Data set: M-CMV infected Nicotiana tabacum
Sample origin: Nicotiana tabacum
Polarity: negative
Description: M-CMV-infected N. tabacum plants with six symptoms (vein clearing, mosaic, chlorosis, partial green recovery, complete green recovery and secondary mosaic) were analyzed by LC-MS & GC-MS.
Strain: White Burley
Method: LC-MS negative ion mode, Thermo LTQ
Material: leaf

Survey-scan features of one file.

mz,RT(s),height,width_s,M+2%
341.2,50,3.9e5,2,3
683.1,50,5.6e4,2,10
422.8,50,2.9e4,2,17
404.2,50,2.8e4,3,5
387.1,50,2.3e4,2,-
363.1,50,2.1e4,3,18
721.3,50,1.8e4,2,10
705.2,50,1.5e4,2,27
440.9,50,7.1e3,3,9
743.2,50,6.4e3,2,-
379.1,50,6.1e3,3,-
116.1,52,1.5e4,3,-
174.0,53,6.9e3,2,-
329.0,57,5.8e3,2,-
222.7,61,1.5e4,23,-
151.0,64,3.0e5,2,5
208.9,64,1.7e4,2,27
343.0,64,1.1e4,2,26
279.0,67,8.0e3,2,-
122.0,68,6.1e3,3,-
137.0,69,5.7e3,3,-
330.0,69,1.2e4,3,4
246.9,70,4.3e4,2,-
123.1,70,1.3e4,2,-
203.1,70,1.0e4,2,-
218.0,71,1.1e5,1,7
309.2,71,1.7e4,2,3
180.0,71,1.2e4,5,-
168.0,73,2.3e4,3,-
187.1,74,7.9e3,4,-
150.0,74,8.3e3,5,-
242.1,75,6.5e3,3,-
244.0,76,1.5e4,3,7
208.1,78,9.4e3,2,-
500.2,80,1.4e4,3,6
243.1,82,2.9e5,2,2
111.0,82,2.0e4,3,-
288.9,82,1.7e4,2,9
283.2,82,1.0e4,2,17
342.7,82,5.4e3,2,-
306.1,82,3.5e4,2,7
486.9,82,2.4e4,1,-
279.0,83,1.7e4,2,-
377.0,83,1.5e4,2,5
281.1,83,6.2e3,3,-
133.0,83,5.6e5,2,-
191.0,83,8.1e3,3,-
130.1,84,3.7e4,3,-
218.0,85,7.5e4,1,-
237.0,86,9.3e3,2,-
243.0,87,6.9e4,2,7
346.1,87,2.7e4,2,3
166.1,88,6.7e3,4,-
215.9,88,5.8e3,2,-
385.1,94,5.2e4,2,3
282.1,95,1.0e4,2,-
207.0,95,6.7e3,2,-
134.0,96,2.4e5,2,-
197.0,96,3.2e4,2,-
180.0,96,6.0e3,2,-
293.1,96,1.5e4,2,-
260.8,97,1.4e4,2,-
282.0,97,1.5e4,2,-
232.2,97,1.0e4,2,5
446.2,99,7.4e3,2,8
293.1,100,2.1e4,2,4
357.2,100,7.6e3,2,7
430.2,101,7.6e3,2,7
330.2,103,2.1e4,2,3
146.0,103,5.4e3,33,-
136.0,103,1.2e4,3,-
187.0,105,6.9e3,3,-
178.3,105,6.0e3,3,-
372.1,105,5.5e3,2,-
339.1,106,7.1e3,2,-
307.1,108,1.7e4,2,-
251.1,108,9.7e3,2,-
504.2,109,8.2e3,3,7
354.9,112,8.9e3,2,8
172.1,115,1.5e5,2,1
171.2,115,7.5e4,2,-
170.2,115,5.0e4,2,-
169.3,115,2.2e4,2,-
307.3,115,6.6e3,2,-
337.2,116,1.7e4,2,5
164.0,117,7.4e4,2,-
241.1,121,5.7e3,2,-
186.0,121,1.6e4,3,-
367.2,129,7.5e3,2,-
208.1,130,1.1e6,2,2
417.1,130,2.1e5,2,5
254.0,130,2.3e4,2,-
648.4,130,1.7e4,2,-
439.3,130,1.3e4,2,12
664.4,130,1.1e4,2,11
455.2,130,6.3e3,2,-
207.1,130,9.2e4,2,-
416.4,130,5.2e4,2,-
415.5,130,1.6e4,2,-
647.5,130,5.5e3,2,-
